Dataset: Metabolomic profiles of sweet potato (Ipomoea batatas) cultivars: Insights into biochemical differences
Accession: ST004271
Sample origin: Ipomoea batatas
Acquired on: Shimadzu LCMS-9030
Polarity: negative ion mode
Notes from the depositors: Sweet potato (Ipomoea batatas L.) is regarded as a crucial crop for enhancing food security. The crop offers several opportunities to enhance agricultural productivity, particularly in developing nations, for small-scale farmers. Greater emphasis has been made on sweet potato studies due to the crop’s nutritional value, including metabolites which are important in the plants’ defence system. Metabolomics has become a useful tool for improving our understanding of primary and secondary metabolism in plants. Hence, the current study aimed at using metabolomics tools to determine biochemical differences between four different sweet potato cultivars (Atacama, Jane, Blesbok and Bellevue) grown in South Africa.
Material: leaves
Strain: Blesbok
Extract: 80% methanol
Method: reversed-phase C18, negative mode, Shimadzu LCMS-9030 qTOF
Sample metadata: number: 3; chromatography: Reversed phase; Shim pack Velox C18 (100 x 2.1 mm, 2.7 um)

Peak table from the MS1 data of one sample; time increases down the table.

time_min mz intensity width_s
2.33 391.0651 1.4e3 15
2.33 469.1128 1.0e3 7
2.41 299.0773 1.5e3 8
2.45 705.1686 1.2e3 25
2.45 313.0930 1.0e3 10
2.48 305.1067 1.4e3 12
2.48 389.0885 1.1e3 6
2.49 343.0993 9.2e2 2
2.49 153.0190 1.6e3 13
2.50 175.0609 1.4e3 8
2.52 503.1413 1.9e3 5
2.55 399.0939 3.1e3 20
2.68 418.1078 9.7e2 12
2.71 112.9852 1.0e3 6
2.71 174.9559 9.0e2 15
2.75 126.9046 1.8e3 95
2.81 343.1030 3.2e3 13
2.83 353.1456 1.1e3 5
2.84 539.1093 1.7e3 13
2.84 342.0914 3.4e3 8
2.84 399.0467 9.2e2 4
2.88 409.0755 3.1e3 7
2.89 180.0380 3.0e3 8
2.89 353.2097 3.0e3 2
2.91 353.1981 1.7e3 4
2.91 443.0583 2.0e3 5
2.92 353.4851 1.1e3 1
2.93 411.0471 2.6e3 11
2.93 413.0449 1.4e3 4
2.93 353.0060 1.4e3 2
2.94 717.1666 1.8e3 10
2.94 353.2218 3.0e3 13
2.94 437.0425 1.3e3 9
2.94 452.0055 2.0e3 12
2.94 708.3725 1.9e3 2
2.94 473.0402 1.8e3 15
2.94 586.0428 1.3e3 10
2.95 422.0793 2.9e3 10
2.95 751.1510 1.5e3 6
2.95 391.0454 1.2e3 6
2.95 709.3308 1.1e3 3
2.95 353.3041 1.0e3 1
2.95 389.0647 1.1e3 30
2.96 407.0078 1.2e3 15
2.96 707.8615 1.0e3 2
2.96 353.5541 1.6e3 5
2.96 353.6004 1.8e3 1
2.97 707.3471 3.2e3 5
2.97 353.7920 1.3e3 3
2.97 708.8340 1.0e3 2
2.97 709.0865 1.1e3 5
2.97 707.6382 9.5e2 2
2.97 708.5516 1.5e3 2
2.98 708.0412 1.8e3 2
2.98 353.3679 9.9e2 3
2.98 708.0871 1.7e3 2
2.98 353.6783 1.2e3 3
2.99 353.7255 1.5e3 3
2.99 191.1479 1.3e3 3
2.99 709.3390 9.2e2 3
2.99 707.5024 1.6e3 2
2.99 707.5970 1.3e3 1
2.99 729.3438 1.1e3 2
3.00 707.8717 1.5e3 3
3.00 708.4116 1.3e3 4
3.00 708.8065 2.2e3 2
3.00 708.6116 1.5e3 3
3.00 707.9657 1.5e3 5
3.00 708.4913 1.4e3 2
3.00 708.5103 1.4e3 2
3.00 707.5789 1.2e3 2
3.01 353.9525 2.1e3 3
3.01 708.5884 2.0e3 4
3.01 707.4615 2.0e3 2
3.01 708.0971 1.4e3 2
3.01 707.9834 1.1e3 2
3.01 707.7745 1.1e3 2
3.02 435.0701 3.6e3 24
3.02 729.3213 2.6e3 2
3.02 707.9474 1.5e3 1
3.02 707.8896 1.2e3 2
3.02 708.9589 1.7e3 3
3.02 531.1154 1.1e3 11
3.02 385.0778 9.9e2 8
3.02 709.5569 9.3e2 2
3.03 353.0206 3.6e3 3
3.03 465.0713 1.4e3 7
3.03 354.0324 1.2e3 7
3.03 709.3251 2.1e3 2
3.03 191.1399 1.7e3 3
3.03 708.1127 1.4e3 2
3.03 353.6222 9.5e2 8
3.03 729.3428 2.0e3 2
3.03 707.6275 1.6e3 2
3.03 709.1233 1.6e3 8
3.04 708.0660 1.3e3 5
3.04 708.0379 2.9e3 1
3.04 708.3131 2.3e3 2
3.04 353.6558 1.5e3 3
3.04 391.0507 1.1e3 1
3.04 707.6635 1.1e3 3
3.05 353.7254 1.5e3 1
3.05 708.4779 1.5e3 2
3.06 708.0143 1.5e3 3
3.06 353.6976 1.6e3 3
3.06 354.6081 9.6e2 3
3.07 708.0996 1.4e3 2
3.07 707.7433 1.9e3 2
3.07 708.5222 1.4e3 2
3.07 707.5152 1.3e3 2
3.07 549.1112 9.7e2 10
3.08 708.4554 1.9e3 2
3.08 367.0675 1.9e3 23
3.08 707.6391 1.1e3 2
3.08 709.3266 1.8e3 2
3.08 391.0441 1.0e3 5
3.08 708.9388 2.5e3 2
3.09 708.1168 2.8e3 2
3.09 353.2773 1.1e3 9
3.09 354.7472 1.1e3 14
3.09 707.8221 2.5e3 2
3.09 355.2304 1.1e3 14
3.10 443.0838 3.1e3 23
3.10 708.0639 2.4e3 2
3.10 746.1422 1.5e3 21
3.10 354.0111 1.4e3 2
3.10 708.0817 3.4e3 1
3.10 708.6756 1.1e3 2
3.10 710.0606 9.3e2 5
3.11 729.3232 3.0e3 2
3.11 353.9887 1.5e3 7
3.11 354.1865 1.5e3 12
3.11 354.4106 1.5e3 19
3.11 707.6336 2.4e3 1
3.11 707.1109 1.2e3 2
3.11 495.9946 9.2e2 29
3.11 710.1314 1.4e3 4
3.12 715.1711 1.2e3 24
3.12 709.4540 1.1e3 7
3.12 355.1797 9.5e2 19
3.12 708.1111 2.8e3 2
3.12 709.0899 2.0e3 3
3.12 707.5821 1.7e3 3
3.12 353.6788 1.7e3 11
3.12 453.0621 1.1e3 2
3.12 353.7879 1.8e3 15
3.12 707.4143 1.2e3 10
3.13 709.0544 2.3e3 4
3.13 353.4575 1.7e3 14
3.13 709.4505 1.5e3 11
3.13 710.3230 9.4e2 2
3.13 353.3646 1.9e3 9
3.13 354.6599 1.2e3 21
3.13 354.2085 2.5e3 23
3.13 353.2624 1.3e3 7
3.13 353.8549 1.3e3 1
3.13 744.6318 1.1e3 15
3.13 922.1823 1.0e3 11
3.14 708.0491 2.3e3 8
3.14 707.6871 1.4e3 4
3.14 353.9671 1.2e3 8
3.14 708.9598 3.3e3 4
3.14 709.3670 2.7e3 8
3.14 354.4837 1.6e3 19
3.14 709.6621 9.9e2 3
3.15 353.5096 2.3e3 2
3.15 708.0799 1.9e3 5
3.15 353.4430 1.3e3 14
3.15 193.0606 1.1e3 21
3.15 721.1637 1.6e3 22
3.15 353.5263 1.4e3 3
3.15 354.6335 9.3e2 22
3.15 452.0633 2.9e3 19
3.15 353.7242 2.4e3 4
3.15 353.5547 2.1e3 13
3.15 708.4281 1.6e3 2
3.15 710.0821 1.5e3 2
3.15 353.7645 1.4e3 2
3.15 354.5142 1.2e3 7
3.15 354.7200 1.1e3 20
3.16 709.3358 3.0e3 3
3.16 708.9018 2.3e3 13
3.16 353.5979 2.2e3 7
3.16 709.5901 1.9e3 6
3.16 707.6699 1.7e3 2
3.16 707.7469 2.1e3 7
3.16 353.3302 2.0e3 12
3.16 708.5177 1.8e3 4
3.16 353.8334 1.7e3 3
3.16 707.8772 1.5e3 6
3.17 353.4854 2.2e3 20
3.17 732.1735 1.7e3 19
3.17 707.4920 1.3e3 7
3.17 709.6994 1.2e3 3
3.17 710.6464 1.0e3 5
3.17 707.5272 1.8e3 2
3.17 354.2551 1.2e3 21
3.18 707.7799 2.1e3 6
3.18 709.6642 1.3e3 4
3.18 707.7095 1.2e3 7
